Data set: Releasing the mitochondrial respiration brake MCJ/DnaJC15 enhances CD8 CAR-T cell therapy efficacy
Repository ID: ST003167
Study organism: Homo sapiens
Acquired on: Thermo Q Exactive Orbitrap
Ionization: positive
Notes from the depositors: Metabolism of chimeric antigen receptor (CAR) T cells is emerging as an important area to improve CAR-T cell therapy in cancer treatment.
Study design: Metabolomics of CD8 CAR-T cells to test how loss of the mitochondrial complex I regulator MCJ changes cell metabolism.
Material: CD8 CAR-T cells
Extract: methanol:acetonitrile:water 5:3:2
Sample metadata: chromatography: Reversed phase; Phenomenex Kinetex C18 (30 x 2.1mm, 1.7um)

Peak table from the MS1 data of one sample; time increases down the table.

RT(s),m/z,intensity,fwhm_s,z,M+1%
18,97.076,2.3e4,14,-,-
18,167.083,1.4e5,2,-,-
18,297.009,1.2e5,1,-,-
18,91.054,9.4e4,1,-,-
18,95.049,9.0e4,1,-,-
18,359.009,7.6e4,1,-,-
18,550.217,7.2e4,24,-,-
18,93.070,6.8e4,2,-,-
18,148.076,5.6e4,2,-,-
18,317.114,4.4e4,1,-,-
18,180.087,4.2e4,2,-,-
18,127.075,3.8e4,18,-,-
18,246.134,2.9e4,6,-,-
18,625.237,2.8e4,4,-,-
18,140.071,2.6e4,8,-,-
18,127.087,2.4e4,14,-,-
18,227.164,2.3e4,16,-,-
19,89.060,1.1e5,9,-,-
19,133.086,1.1e5,1,-,-
19,227.103,9.8e4,1,-,-
19,133.927,6.8e4,17,-,-
19,312.132,1.3e5,1,-,-
19,234.061,6.9e4,1,-,-
19,191.935,4.9e4,17,-,-
19,324.092,4.7e4,1,-,-
19,188.128,4.6e4,4,-,-
19,174.149,4.5e4,16,-,-
19,412.175,4.1e4,2,-,-
19,153.102,3.2e4,15,-,-
19,568.312,2.7e4,3,-,-
19,173.129,5.8e4,4,-,-
19,115.957,3.9e4,9,-,-
19,175.087,2.7e4,2,-,-
20,236.995,5.7e4,15,-,-
20,293.945,5.1e4,11,-,-
20,156.984,1.3e5,8,-,-
20,245.092,1.1e5,2,-,-
20,236.957,8.7e4,23,-,-
20,198.011,8.6e4,8,-,-
20,260.011,7.8e4,14,-,-
